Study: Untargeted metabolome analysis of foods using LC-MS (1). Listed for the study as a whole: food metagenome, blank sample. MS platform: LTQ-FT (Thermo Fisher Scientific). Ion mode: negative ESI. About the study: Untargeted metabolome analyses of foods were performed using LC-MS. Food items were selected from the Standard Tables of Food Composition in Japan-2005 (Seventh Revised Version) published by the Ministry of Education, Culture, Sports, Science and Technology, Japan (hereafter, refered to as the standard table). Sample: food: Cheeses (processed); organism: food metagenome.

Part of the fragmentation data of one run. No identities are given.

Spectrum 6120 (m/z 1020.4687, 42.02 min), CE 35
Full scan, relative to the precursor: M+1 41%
mz	intensity
328.074	37
380.299	16
397.223	16
405.114	10
432.418	14
525.441	15
540.614	15
568.240	19
669.355	25
708.489	17
726.371	400
824.310	999
824.938	12
904.583	54
922.411	869
932.568	62
976.689	441
1002.646	155

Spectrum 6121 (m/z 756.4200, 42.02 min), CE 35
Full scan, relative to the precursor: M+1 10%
mz	intensity
241.163	41
266.193	48
267.158	47
340.269	730
341.256	999
342.232	698
343.299	103
358.299	53
394.429	46
395.281	67
411.328	181
412.336	238
413.328	200
414.354	48
513.425	42
579.390	43
580.399	76
583.589	130
584.418	253
585.392	515
586.477	105
623.303	95
624.362	293
625.293	54
693.463	82
737.436	531
738.474	287
739.443	43

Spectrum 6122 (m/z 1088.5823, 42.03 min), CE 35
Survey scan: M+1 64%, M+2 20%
mz	intensity
431.416	23
432.310	17
448.336	26
449.403	12
460.414	17
461.438	15
530.501	12
559.390	195
560.414	162
561.416	36
656.580	24
657.499	53
674.408	66
675.400	81
676.402	20
899.561	12
919.569	46
920.567	17
942.909	24
943.649	41
944.654	18
961.589	19
1027.491	46
1028.531	22
1042.535	20
1046.669	34
1071.572	999
1072.585	436

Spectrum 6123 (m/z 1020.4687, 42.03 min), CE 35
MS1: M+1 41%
mz	intensity
323.270	11
593.307	17
595.871	11
610.603	12
639.346	39
652.636	14
669.372	47
670.507	101
708.124	11
726.382	277
727.448	491
741.376	30
807.443	30
824.405	441
825.400	999
878.314	12
879.664	33
905.490	124
922.809	211
923.616	925
932.593	83
933.627	114
976.572	452
977.640	737
1002.408	72
1003.503	215

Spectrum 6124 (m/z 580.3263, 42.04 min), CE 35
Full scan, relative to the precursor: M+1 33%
mz	intensity
199.203	23
224.206	15
225.240	18
243.126	55
267.244	16
268.166	24
285.174	202
311.297	24
398.277	26
415.483	13
494.387	17
536.495	30
538.401	138
563.441	999

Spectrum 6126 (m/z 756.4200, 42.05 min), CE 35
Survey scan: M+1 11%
mz	intensity
241.117	46
242.289	42
340.332	855
341.302	999
342.263	710
343.326	134
358.171	56
359.195	75
360.391	45
395.261	71
396.223	59
411.282	140
412.311	250
413.371	188
414.249	57
580.412	64
583.645	70
584.454	276
585.395	514
586.388	132
623.251	113
624.339	294
625.536	75
693.736	63
694.618	58
737.397	642
738.451	318
739.565	79

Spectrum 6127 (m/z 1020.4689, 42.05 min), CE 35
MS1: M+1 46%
mz	intensity
469.547	16
597.395	34
626.555	13
638.617	16
643.471	14
651.367	19
652.353	46
670.299	70
709.374	38
726.857	108
727.600	131
740.149	23
777.620	20
792.682	13
824.297	141
825.390	581
879.653	24
905.508	30
912.015	43
922.302	42
923.457	607
932.541	32
933.695	21
976.573	999
977.639	591
1003.625	137

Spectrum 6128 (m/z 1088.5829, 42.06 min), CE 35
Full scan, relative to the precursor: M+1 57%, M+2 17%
mz	intensity
431.370	19
448.444	24
449.400	19
460.280	26
461.370	14
559.421	206
560.386	187
561.464	55
656.525	29
657.520	41
658.581	13
674.461	68
675.517	97
676.494	32
886.516	14
918.634	14
919.555	41
920.535	19
943.508	41
944.539	23
961.657	16
1014.558	16
1027.670	50
1028.639	43
1042.484	14
1046.610	51
1071.589	999
1072.579	532

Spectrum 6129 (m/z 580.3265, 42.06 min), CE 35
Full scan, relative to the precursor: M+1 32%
mz	intensity
199.158	28
225.104	22
243.200	48
267.255	20
268.118	34
285.147	220
311.139	37
398.347	26
494.426	22
536.476	33
538.478	136
563.388	999
564.362	13

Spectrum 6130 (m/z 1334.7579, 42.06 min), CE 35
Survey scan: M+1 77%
mz	intensity
542.419	214
615.348	72
810.626	82
875.835	64
1025.934	68
1059.659	65
1061.332	34
1062.037	77
1076.798	88
1089.643	60
1133.830	171
1153.622	98
1160.722	102
1185.946	46
1187.400	39
1188.808	90
1202.728	102
1205.319	302
1219.100	278
1219.807	53
1236.506	184
1254.668	638
1263.947	43
1291.140	75
1292.572	310
1315.433	49
1316.533	999
1317.862	80

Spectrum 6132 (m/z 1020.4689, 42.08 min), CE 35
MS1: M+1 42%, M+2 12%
mz	intensity
583.761	13
593.268	10
670.435	22
683.537	13
708.859	11
726.653	75
727.407	103
792.077	11
824.603	206
825.382	237
851.071	11
905.559	22
922.673	68
923.623	286
932.494	106
933.594	29
976.539	999
977.552	259
1002.698	20
1003.652	28

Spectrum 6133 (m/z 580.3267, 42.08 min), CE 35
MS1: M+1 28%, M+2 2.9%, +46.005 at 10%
mz	intensity
199.208	26
224.239	12
225.197	25
243.154	56
267.167	16
268.154	30
285.164	237
311.198	38
398.415	25
415.316	11
494.474	21
536.559	27
538.404	176
563.381	999

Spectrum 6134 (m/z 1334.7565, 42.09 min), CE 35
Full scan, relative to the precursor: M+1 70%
mz	intensity
522.417	29
681.333	56
711.550	21
856.495	21
875.582	28
896.772	36
956.766	65
957.661	35
1001.996	31
1057.627	35
1059.419	37
1182.557	21
1202.585	176
1204.874	110
1205.515	377
1218.797	90
1219.671	70
1236.158	43
1237.896	39
1254.628	125
1268.562	41
1289.542	89
1298.669	85
1316.645	999
1317.916	38

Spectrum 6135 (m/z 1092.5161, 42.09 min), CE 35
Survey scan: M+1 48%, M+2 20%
mz	intensity
559.323	48
560.527	130
561.432	126
562.414	50
657.462	17
658.446	22
659.487	20
675.407	41
676.381	36
677.527	50
920.764	17
921.618	37
945.466	37
963.584	18
993.393	22
994.464	17
999.491	21
1004.323	46
1004.964	26
1029.503	80
1030.671	29
1043.323	33
1044.456	19
1047.532	167
1048.566	355
1052.077	35
1073.567	999
1074.552	252

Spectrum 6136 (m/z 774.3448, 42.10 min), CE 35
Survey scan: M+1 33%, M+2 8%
mz	intensity
370.233	38
501.384	14
612.481	79
652.484	10
654.384	135
666.327	16
670.362	24
684.366	999
694.439	33
696.409	124
714.394	177
720.385	209
726.347	12
738.379	108
744.297	13
756.344	544

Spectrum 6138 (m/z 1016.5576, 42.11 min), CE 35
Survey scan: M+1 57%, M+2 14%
mz	intensity
436.303	37
546.499	26
564.335	49
626.463	48
643.524	135
657.492	14
660.463	34
729.467	18
753.516	11
754.484	54
771.500	999
789.574	70
809.511	35
851.483	31
869.615	20
886.591	20
974.683	55
981.580	29
998.567	139
999.669	191

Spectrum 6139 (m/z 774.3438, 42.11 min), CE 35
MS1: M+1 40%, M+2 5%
mz	intensity
370.134	48
501.481	20
612.407	100
654.384	151
666.405	25
670.505	26
684.388	999
694.357	37
696.449	135
714.421	186
720.428	263
738.329	115
756.422	564

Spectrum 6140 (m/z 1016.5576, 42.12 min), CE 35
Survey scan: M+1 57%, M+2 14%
mz	intensity
436.315	49
564.321	65
626.442	37
627.539	46
643.437	145
644.570	84
660.433	51
661.674	28
729.400	22
730.569	21
754.503	51
755.539	27
771.509	999
772.492	791
789.540	115
790.540	81
809.545	35
810.541	28
851.449	55
852.474	37
869.591	28
886.521	21
974.527	61
975.613	75
982.541	34
998.533	112
999.548	277
1000.612	191

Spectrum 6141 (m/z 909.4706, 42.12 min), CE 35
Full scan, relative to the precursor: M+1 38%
mz	intensity
396.236	21
426.344	13
438.232	30
455.234	17
482.180	23
493.245	15
523.148	29
524.390	35
542.441	19
568.405	28
586.560	17
699.556	14
835.464	174
847.528	87
861.597	22
865.465	999
873.522	13
879.463	539
891.456	250
892.509	49

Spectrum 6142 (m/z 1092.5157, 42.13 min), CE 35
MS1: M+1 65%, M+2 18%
mz	intensity
449.453	21
559.441	40
560.384	93
561.465	91
562.357	77
658.487	34
659.508	29
675.482	30
676.428	68
677.561	33
887.555	19
921.641	25
945.520	42
963.734	20
986.321	29
994.557	41
999.558	33
1004.561	82
1029.620	54
1030.705	58
1043.683	24
1044.563	39
1047.477	126
1048.622	527
1052.160	24
1071.727	43
1073.556	999
1074.671	322

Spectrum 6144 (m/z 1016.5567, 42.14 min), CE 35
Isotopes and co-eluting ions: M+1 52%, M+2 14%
mz	intensity
436.393	28
546.541	30
564.376	45
626.387	52
643.550	133
660.499	38
729.502	18
754.472	35
771.458	999
789.449	104
809.434	41
851.482	31
868.963	10
869.659	13
886.729	11
974.599	64
981.515	31
998.531	120
999.553	173

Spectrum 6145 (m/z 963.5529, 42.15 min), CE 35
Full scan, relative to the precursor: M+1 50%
mz	intensity
876.529	120
877.691	46
920.546	999
921.540	383
946.500	11

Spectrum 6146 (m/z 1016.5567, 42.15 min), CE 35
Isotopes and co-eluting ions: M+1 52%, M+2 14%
mz	intensity
436.321	33
546.456	32
564.346	52
565.450	20
626.456	50
627.368	27
643.492	137
644.474	58
660.451	52
661.597	19
753.976	26
754.642	34
755.471	22
771.489	999
772.486	588
789.538	123
790.445	63
809.508	46
851.473	45
852.520	27
869.498	26
974.526	63
975.585	42
981.458	24
982.481	38
998.526	95
999.546	263
1000.547	125

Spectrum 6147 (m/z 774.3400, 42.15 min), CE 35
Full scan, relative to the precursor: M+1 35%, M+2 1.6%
mz	intensity
370.325	29
501.410	15
612.457	86
652.527	11
654.450	145
666.436	18
670.473	14
684.380	999
694.449	40
696.394	117
714.481	175
720.374	223
726.320	11
738.383	101
756.379	585

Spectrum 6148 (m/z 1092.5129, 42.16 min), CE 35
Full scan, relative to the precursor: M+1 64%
mz	intensity
463.157	26
559.505	60
560.571	105
561.469	117
562.541	59
658.411	28
659.301	29
674.848	17
676.437	39
677.468	45
813.475	24
921.678	19
945.673	36
946.898	25
956.609	21
994.184	26
1003.429	18
1004.567	68
1012.452	27
1029.024	25
1030.698	33
1043.461	37
1044.386	27
1047.626	198
1048.663	465
1052.033	21
1073.586	999
1074.643	267

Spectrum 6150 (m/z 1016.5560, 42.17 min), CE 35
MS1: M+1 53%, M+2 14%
mz	intensity
436.355	37
546.508	27
564.346	42
626.521	55
643.424	126
657.502	12
660.549	32
729.469	11
753.434	12
754.525	34
771.462	999
789.585	97
809.518	43
851.569	42
869.438	28
886.378	28
974.562	67
981.560	26
998.619	138
999.623	166

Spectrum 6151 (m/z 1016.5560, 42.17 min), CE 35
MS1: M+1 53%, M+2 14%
mz	intensity
436.360	25
546.398	31
564.450	46
565.460	13
626.468	58
627.423	17
643.458	114
644.548	53
660.469	44
729.471	15
754.437	33
755.513	17
771.513	999
772.548	362
789.499	101
790.648	29
809.454	41
810.569	13
851.526	50
852.590	17
869.408	24
870.508	19
974.617	52
975.613	31
981.546	30
998.575	98
999.569	225
1000.534	83

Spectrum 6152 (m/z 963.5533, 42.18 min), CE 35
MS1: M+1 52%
mz	intensity
875.836	13
876.622	111
877.685	42
919.949	124
920.563	999
921.558	343

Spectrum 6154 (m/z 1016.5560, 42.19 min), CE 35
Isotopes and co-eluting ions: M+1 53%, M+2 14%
mz	intensity
436.316	23
547.505	24
564.442	27
565.434	56
627.464	35
628.501	26
643.477	62
644.444	122
645.459	57
661.484	38
755.414	46
756.536	28
771.464	268
772.509	999
773.475	646
790.443	108
791.479	73
810.498	36
811.479	23
852.425	42
853.548	34
975.538	57
976.606	65
982.548	34
983.570	44
999.555	107
1000.542	306
1001.613	189

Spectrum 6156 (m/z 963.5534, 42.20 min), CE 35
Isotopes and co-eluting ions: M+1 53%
mz	intensity
875.864	15
876.666	92
877.659	29
920.543	999
921.515	246
946.529	11

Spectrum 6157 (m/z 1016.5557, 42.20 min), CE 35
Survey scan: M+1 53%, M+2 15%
mz	intensity
436.320	43
565.372	42
626.547	34
627.505	62
628.572	30
643.488	90
644.464	135
645.480	57
661.505	42
754.544	39
755.452	45
756.447	30
771.647	416
772.541	999
773.481	669
789.585	47
790.506	106
791.649	65
810.509	50
852.545	60
853.431	31
975.641	64
976.543	60
982.471	35
983.557	38
999.496	135
1000.558	356
1001.533	206

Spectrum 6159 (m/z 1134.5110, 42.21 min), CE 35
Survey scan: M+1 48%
mz	intensity
651.512	16
669.426	47
707.399	37
861.591	12
905.431	18
949.545	18
992.699	44
1018.499	60
1019.533	28
1036.518	999
1117.542	25

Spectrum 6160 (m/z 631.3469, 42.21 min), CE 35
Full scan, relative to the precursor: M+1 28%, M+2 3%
mz	intensity
226.012	34
229.091	185
230.137	55
232.266	17
246.254	15
273.058	999
290.102	16
293.299	217
298.187	24
350.395	52
354.303	53
355.227	25
377.384	27
394.337	82
404.298	512
417.315	18
421.361	412
429.349	27
456.404	165
500.193	56
518.458	347
525.475	48
587.512	21
595.572	17
610.958	19
612.353	85
613.372	719
614.648	15

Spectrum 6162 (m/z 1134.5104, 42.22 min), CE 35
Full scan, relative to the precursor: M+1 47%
mz	intensity
651.517	19
669.529	55
707.372	31
905.420	17
921.447	12
949.558	12
992.614	37
1018.522	59
1019.506	25
1036.514	999
1116.592	14
1117.542	26

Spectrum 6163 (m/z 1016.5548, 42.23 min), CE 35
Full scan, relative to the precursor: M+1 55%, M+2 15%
mz	intensity
436.264	28
564.370	26
565.374	38
626.530	39
627.528	44
643.393	59
644.497	107
645.573	28
661.458	41
754.599	22
755.518	39
771.502	302
772.500	999
773.490	336
789.562	39
790.509	106
791.519	26
810.470	42
852.554	49
870.448	27
887.509	23
975.571	71
976.588	23
982.502	45
983.542	24
999.570	155
1000.531	292
1001.560	106

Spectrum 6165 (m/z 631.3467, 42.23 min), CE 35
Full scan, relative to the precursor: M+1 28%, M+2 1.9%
mz	intensity
226.191	50
229.084	240
230.037	53
232.090	40
246.110	49
273.091	999
293.316	223
298.243	24
350.373	52
354.335	66
355.233	29
360.152	23
377.304	28
394.303	69
404.333	851
417.318	45
418.213	21
421.368	439
456.362	153
474.233	24
482.427	23
500.262	118
518.342	451
525.457	50
596.330	30
612.344	165
613.474	740
623.317	21

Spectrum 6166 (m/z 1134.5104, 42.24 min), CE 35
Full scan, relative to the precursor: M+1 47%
mz	intensity
651.438	16
669.426	65
670.453	14
707.405	38
905.469	15
921.461	10
949.473	16
992.588	33
993.599	17
1018.547	55
1019.504	46
1020.459	18
1036.540	999
1037.608	428
1116.563	12
1117.456	43
1118.430	12

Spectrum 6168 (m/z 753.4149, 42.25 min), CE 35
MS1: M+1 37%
mz	intensity
227.136	35
241.203	59
248.181	11
266.138	44
279.291	12
296.219	27
340.226	999
351.355	12
358.315	66
366.348	13
393.340	26
394.351	49
411.324	244
412.368	30
468.510	17
511.383	12
540.335	24
565.523	12
578.533	58
583.491	438
622.429	167
691.593	67
696.606	14
709.565	12
718.316	23
735.426	215
736.521	95

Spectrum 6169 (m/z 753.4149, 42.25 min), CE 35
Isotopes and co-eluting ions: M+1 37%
mz	intensity
227.169	21
241.239	34
266.236	59
296.220	18
340.275	999
341.313	158
351.343	19
358.268	33
366.290	24
393.406	27
394.230	47
411.281	214
412.348	99
469.277	23
511.357	25
540.458	25
565.391	17
578.375	41
579.472	15
583.382	343
584.377	141
622.358	142
623.448	57
691.482	42
692.610	24
735.447	208
736.437	162
737.472	34

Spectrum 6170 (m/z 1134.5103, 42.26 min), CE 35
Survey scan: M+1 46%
mz	intensity
651.409	12
669.477	52
707.406	35
854.540	11
905.448	20
921.438	10
949.455	16
992.635	43
1018.492	57
1019.510	37
1036.526	999
1116.222	12
1117.541	31

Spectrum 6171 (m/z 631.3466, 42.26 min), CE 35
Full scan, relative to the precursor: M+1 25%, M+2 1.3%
mz	intensity
226.151	53
229.135	168
230.193	44
232.183	32
246.087	21
254.267	19
273.165	999
290.329	40
293.226	196
298.259	18
350.405	36
355.349	18
377.192	38
394.249	78
404.254	560
417.295	35
418.443	20
421.252	400
456.384	139
482.388	21
500.340	107
518.389	303
525.434	59
587.559	18
596.412	29
610.516	16
612.462	225
613.438	624

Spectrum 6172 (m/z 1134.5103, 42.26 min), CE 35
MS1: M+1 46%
mz	intensity
651.505	16
669.449	58
670.534	15
707.425	34
708.489	12
905.439	19
906.472	10
949.616	14
992.570	31
993.648	16
1018.502	48
1019.555	52
1020.536	18
1036.565	999
1037.524	423
1116.671	16
1117.518	44
1118.616	17

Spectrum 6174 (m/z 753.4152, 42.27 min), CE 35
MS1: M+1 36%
mz	intensity
227.223	29
241.252	62
248.123	11
266.185	58
296.270	12
340.270	999
350.313	12
351.337	12
358.336	62
366.360	28
393.314	39
394.350	55
411.317	245
412.445	27
452.323	10
468.564	22
511.553	31
521.268	14
540.396	21
578.477	49
583.380	434
622.337	172
691.618	61
692.528	13
718.429	15
735.420	241
736.438	80

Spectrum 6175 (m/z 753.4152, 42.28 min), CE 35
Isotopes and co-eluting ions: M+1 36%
mz	intensity
227.162	21
241.141	49
248.214	17
266.246	49
279.257	12
296.300	25
340.271	999
341.269	172
358.298	57
366.265	23
393.469	24
394.289	36
411.291	203
412.305	80
511.544	24
540.365	24
565.379	21
578.461	43
579.406	15
583.394	357
584.357	108
622.283	174
623.404	47
691.576	42
692.664	22
735.430	208
736.447	171
737.400	26

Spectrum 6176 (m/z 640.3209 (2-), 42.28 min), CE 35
mz	intensity
238.228	27
369.240	100
370.340	10
510.654	13
519.634	19
553.234	11
554.141	12
566.107	28
566.766	13
575.089	125
610.626	137
616.439	23
619.625	120
623.112	126
631.626	999
875.546	62
876.474	32
893.468	133
894.526	60
910.828	11

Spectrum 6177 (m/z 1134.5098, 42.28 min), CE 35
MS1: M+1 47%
mz	intensity
651.373	14
669.468	60
670.495	17
707.458	32
708.495	15
836.529	11
905.548	18
949.462	19
992.647	34
993.640	18
1018.534	45
1019.573	55
1020.569	20
1036.550	999
1037.633	502
1116.677	10
1117.513	48
1118.512	16

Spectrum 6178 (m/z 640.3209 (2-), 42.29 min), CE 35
mz	intensity
238.167	37
369.250	158
370.312	21
519.703	24
565.973	52
567.120	15
574.829	100
575.575	91
610.275	124
611.159	77
616.521	34
619.370	87
620.088	58
623.117	141
624.079	27
631.493	999
632.149	579
780.360	15
849.514	12
875.481	58
876.522	42
877.558	13
893.472	168
894.493	72
895.432	25
910.466	15
911.591	13
1021.681	14

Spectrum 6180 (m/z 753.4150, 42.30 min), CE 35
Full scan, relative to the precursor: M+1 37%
mz	intensity
227.187	24
235.180	11
241.221	46
266.155	82
279.107	11
296.264	29
340.257	999
358.374	62
366.283	17
393.448	37
394.330	48
411.292	274
412.332	26
468.254	21
511.512	34
521.391	12
540.386	37
565.374	17
578.404	58
583.338	401
622.373	151
691.430	35
709.280	15
718.505	11
735.433	261
736.524	89

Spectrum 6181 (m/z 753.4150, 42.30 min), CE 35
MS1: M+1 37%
mz	intensity
227.051	24
241.127	47
266.255	66
296.246	14
340.279	999
341.268	136
350.422	13
358.335	66
359.405	11
366.301	28
394.254	44
395.195	14
411.301	219
412.285	84
511.392	31
540.281	25
578.411	57
579.419	16
583.405	357
584.373	98
622.313	182
623.384	50
691.545	37
692.567	22
718.378	14
735.389	241
736.435	162
737.516	25

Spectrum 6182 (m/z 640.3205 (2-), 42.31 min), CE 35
mz	intensity
238.162	37
369.236	133
370.276	13
519.433	11
553.395	19
566.093	28
575.023	108
609.560	10
610.665	135
616.476	27
617.236	12
619.423	75
620.035	42
622.881	128
623.547	62
631.582	999
849.363	16
875.496	56
876.571	29
893.462	139
894.528	50
910.418	15

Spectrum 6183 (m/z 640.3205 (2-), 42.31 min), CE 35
mz	intensity
238.097	45
369.234	155
370.267	33
489.669	18
510.245	15
511.067	15
519.557	25
553.712	18
566.177	57
575.107	190
575.968	53
610.533	147
611.452	24
616.367	34
619.428	125
620.148	60
623.078	192
624.004	44
631.400	999
632.142	852
833.223	20
849.547	20
875.447	51
876.587	52
893.523	192
894.532	113
895.557	26
1022.700	18
